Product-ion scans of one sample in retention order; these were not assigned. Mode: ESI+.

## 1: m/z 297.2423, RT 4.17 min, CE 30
Strong: 279.2330	111.4305

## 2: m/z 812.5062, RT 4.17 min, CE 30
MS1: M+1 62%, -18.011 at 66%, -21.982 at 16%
Strong: 184.0730 | Weak: 812.5041	184.0518	185.0770

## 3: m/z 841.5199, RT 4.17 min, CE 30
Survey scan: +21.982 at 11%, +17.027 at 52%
Strong: 184.0731 | Weak: 185.0766	124.9998	841.5311

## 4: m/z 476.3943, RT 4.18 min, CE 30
Strong: 202.1071	123.1165	334.7310	59.0602	102.0913	412.2721	88.1117	143.0940	107.9461

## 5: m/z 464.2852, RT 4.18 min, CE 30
Strong: 88.1120	161.4027	125.7988	152.7614	55.9799	113.1356

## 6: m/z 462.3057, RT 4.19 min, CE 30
Strong: 88.1117	97.0645	102.1275	197.7790	80.0814

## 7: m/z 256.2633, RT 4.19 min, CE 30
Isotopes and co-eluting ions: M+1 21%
Strong: 256.2632 | Weak: 75.6324	136.9057	165.6954	147.5709	51.9903

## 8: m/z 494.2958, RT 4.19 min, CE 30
Strong: 276.5388	420.8875	53.5099	177.5939	52.9669

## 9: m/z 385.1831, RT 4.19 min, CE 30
Strong: 88.1123	123.0414	109.0652	97.0644	102.1282	93.0701

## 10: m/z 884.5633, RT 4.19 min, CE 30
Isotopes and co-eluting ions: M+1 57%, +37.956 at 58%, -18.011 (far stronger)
Strong: 184.0731 | Weak: 884.5510	184.0520	701.4667	185.0784	202.8431

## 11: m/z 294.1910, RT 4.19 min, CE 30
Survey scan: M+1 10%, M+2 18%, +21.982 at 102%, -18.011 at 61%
Strong: 102.5120	64.9185	179.3295	159.7749

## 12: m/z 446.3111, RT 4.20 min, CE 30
Strong: 88.1121	102.1278	59.0602	110.9712	154.1483

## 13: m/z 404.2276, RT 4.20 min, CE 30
Strong: 88.1118	89.1057	79.0329	199.2513

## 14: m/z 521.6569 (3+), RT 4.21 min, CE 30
Strong: 216.1228	391.7415	450.2814	202.1066	521.6566	284.6837	485.2852 | Weak: 450.6192	526.3293	285.1837	633.3881	699.4090	450.9491	378.9101	392.2482	184.1343	284.1873	426.2757	486.2938	291.1967	217.1265	297.6937

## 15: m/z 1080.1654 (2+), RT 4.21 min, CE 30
Strong: 1080.1747	216.1227	184.1684	285.1819	202.1077 | Weak: 298.2019	385.2698	166.1591	367.2607	973.6136	499.3031	1977.1671	831.5123	217.1267	485.2860	302.1954	973.1027	1693.0283	1863.1362	1976.1489	284.1862	930.0679

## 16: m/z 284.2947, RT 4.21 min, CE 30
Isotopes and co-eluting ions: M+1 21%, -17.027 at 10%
Strong: 284.2940 | Weak: 53.0694	59.0025	105.1306

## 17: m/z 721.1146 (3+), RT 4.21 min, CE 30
Strong: 721.1155	184.0733	216.1227	202.1075	285.1836 | Weak: 989.0813	649.4072	284.1870	356.7047	325.7232	485.2922	184.1694	932.0716	498.2888	548.3386	166.1593	582.3774	335.2294	649.0822	2086.7756	585.3669	217.1262

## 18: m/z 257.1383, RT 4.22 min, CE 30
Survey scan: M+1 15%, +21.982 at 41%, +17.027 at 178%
Strong: 168.6469

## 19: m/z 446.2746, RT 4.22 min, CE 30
Strong: 88.1119	99.0445	82.8905	51.2562	132.2693

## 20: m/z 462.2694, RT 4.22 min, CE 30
Strong: 88.1119	102.1280	95.0849	117.9133	59.0602

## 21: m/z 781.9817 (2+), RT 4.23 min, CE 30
Strong: 216.1228	781.9819	298.2010	202.1071 | Weak: 285.1814	184.0731	533.3323	1265.7620	391.7433	674.9214	166.1587	1266.7637	499.3009	982.5841	675.4230	574.3718	485.2852	533.8336	284.1855	699.4055	217.1260	284.6827

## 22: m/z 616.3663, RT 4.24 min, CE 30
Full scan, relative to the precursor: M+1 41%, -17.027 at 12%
Strong: 119.0853 | Weak: 123.1168	77.0916	271.1352

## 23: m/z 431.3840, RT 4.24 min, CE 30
Strong: 88.1120	59.0605	102.1274	172.8795	209.0795	54.0709

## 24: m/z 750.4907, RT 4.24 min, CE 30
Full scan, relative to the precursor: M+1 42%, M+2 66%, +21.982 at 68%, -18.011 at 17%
Strong: 184.0731 | Weak: 84.0806	177.0292	698.2071	353.9594	209.0847	162.7945

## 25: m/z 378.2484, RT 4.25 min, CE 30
Strong: 184.0737	97.0646	57.0334	99.0440	65.9581

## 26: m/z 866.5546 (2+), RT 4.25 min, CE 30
Strong: 866.5557	216.1227	184.1693 | Weak: 202.1071	285.1808	298.2010	166.1588	759.4958	715.9608	1434.9109	617.9059	184.0732	759.9954	658.9446	385.2690	485.2853	1151.7316	499.3008	716.4624	674.9216	1265.7634	1435.9070

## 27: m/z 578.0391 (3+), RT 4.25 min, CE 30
Strong: 578.0389	216.1228	202.1070	506.6655	284.6832 | Weak: 391.7434	334.7277	506.9989	485.2845	476.3182	285.1820	325.7222	284.1859	184.1696	585.3743	699.4053	335.2283	375.7666	507.3329	392.2448	426.2729	717.9585

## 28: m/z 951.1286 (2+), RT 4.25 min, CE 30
Strong: 951.1284	184.1694 | Weak: 801.0322	800.5320	385.2686	202.1065	285.1805	166.1586	1434.9202	759.4981	901.5850	901.0956	801.5280	658.9438	759.9968	1435.9155	1719.0812	952.6322	1718.1066	467.3562	659.4400	1151.7255

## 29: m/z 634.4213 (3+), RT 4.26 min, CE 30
Strong: 634.4193	476.3164	184.0734	375.7662	868.5524 | Weak: 184.1697	476.8173	325.7224	601.0552	284.6834	202.1075	601.3947	285.1829	334.7266	376.2671	426.2718	585.3741	485.2865	869.5573	534.0253	534.3607	284.1846

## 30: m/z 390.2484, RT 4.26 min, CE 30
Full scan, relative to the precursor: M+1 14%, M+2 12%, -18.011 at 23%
Strong: 149.0230	88.1117	123.0806	184.0730	274.2856	65.0537

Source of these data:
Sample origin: Caenorhabditis elegans
Acquired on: Thermo Orbitrap ID-X Tribrid
Time: day 1 adult
Method: positive mode lipidomics, C18
Medium: NGM plates with OP50, 51 mM NaCl
Genotype: osm-8(dr170) mutant
Material: whole worms (day 1 adults)
Sample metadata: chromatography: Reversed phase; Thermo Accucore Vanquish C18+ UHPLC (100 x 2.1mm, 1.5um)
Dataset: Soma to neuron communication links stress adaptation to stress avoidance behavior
